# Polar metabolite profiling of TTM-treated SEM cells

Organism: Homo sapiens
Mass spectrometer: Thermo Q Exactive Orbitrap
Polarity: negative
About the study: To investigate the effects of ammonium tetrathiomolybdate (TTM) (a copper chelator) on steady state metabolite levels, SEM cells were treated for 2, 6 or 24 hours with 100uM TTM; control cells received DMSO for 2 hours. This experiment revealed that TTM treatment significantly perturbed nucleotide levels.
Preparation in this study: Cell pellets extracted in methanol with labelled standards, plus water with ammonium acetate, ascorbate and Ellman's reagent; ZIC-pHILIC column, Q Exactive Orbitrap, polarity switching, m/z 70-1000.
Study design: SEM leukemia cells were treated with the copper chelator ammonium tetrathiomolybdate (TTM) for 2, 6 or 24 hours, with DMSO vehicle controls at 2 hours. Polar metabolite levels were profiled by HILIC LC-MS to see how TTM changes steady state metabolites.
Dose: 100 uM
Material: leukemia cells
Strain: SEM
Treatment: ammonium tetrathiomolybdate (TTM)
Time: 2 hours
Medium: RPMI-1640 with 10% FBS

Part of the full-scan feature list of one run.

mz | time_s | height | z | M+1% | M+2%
200.903 | 1145 | 2.1e5 | - | - | -
488.781 | 1146 | 7.4e5 | - | - | -
358.799 | 1146 | 4.0e5 | - | - | -
570.728 | 1146 | 3.5e5 | - | - | -
440.802 | 1146 | 2.6e5 | 1 | 43 | -
904.597 | 1146 | 2.2e5 | - | - | -
276.853 | 1148 | 1.8e6 | - | - | -
236.861 | 1148 | 1.6e6 | - | - | -
375.844 | 1148 | 2.5e5 | - | - | -
198.905 | 1149 | 1.4e6 | - | - | -
398.792 | 1149 | 4.6e5 | - | - | -
238.859 | 1149 | 3.5e5 | - | - | -
320.843 | 1149 | 2.5e5 | - | - | -
364.991 | 1152 | 2.6e6 | - | - | -
106.996 | 1152 | 1.4e6 | - | - | -
257.981 | 1152 | 1.1e6 | - | - | -
123.999 | 1152 | 8.8e5 | - | - | -
286.918 | 1152 | 3.1e5 | - | - | -
157.011 | 1152 | 2.9e5 | - | - | -
432.920 | 1152 | 2.7e5 | - | - | -
213.981 | 1152 | 2.7e5 | - | - | -
416.946 | 1152 | 2.3e5 | - | - | -
229.976 | 1152 | 2.3e5 | - | - | -
364.991 | 1170 | 3.4e6 | 1 | 15 | 7
162.960 | 1170 | 2.6e6 | - | - | -
257.981 | 1170 | 1.8e6 | - | - | -
106.996 | 1170 | 1.3e6 | - | - | -
123.999 | 1170 | 9.3e5 | - | - | -
88.988 | 1170 | 7.4e5 | - | - | -
362.993 | 1170 | 4.6e5 | - | - | -
259.984 | 1170 | 4.4e5 | - | - | -
275.013 | 1170 | 4.3e5 | - | - | -
307.988 | 1170 | 4.1e5 | - | - | -
152.989 | 1170 | 4.0e5 | - | - | -
308.981 | 1170 | 3.0e5 | - | - | -
426.937 | 1170 | 2.9e5 | - | - | -
213.981 | 1170 | 2.8e5 | - | - | -
133.014 | 1170 | 2.6e5 | - | - | -
335.016 | 1170 | 2.6e5 | - | - | -
157.011 | 1170 | 2.4e5 | - | - | -
217.035 | 1170 | 2.3e5 | - | - | -
276.987 | 1170 | 2.3e5 | - | - | -
145.014 | 1171 | 5.3e5 | - | - | -
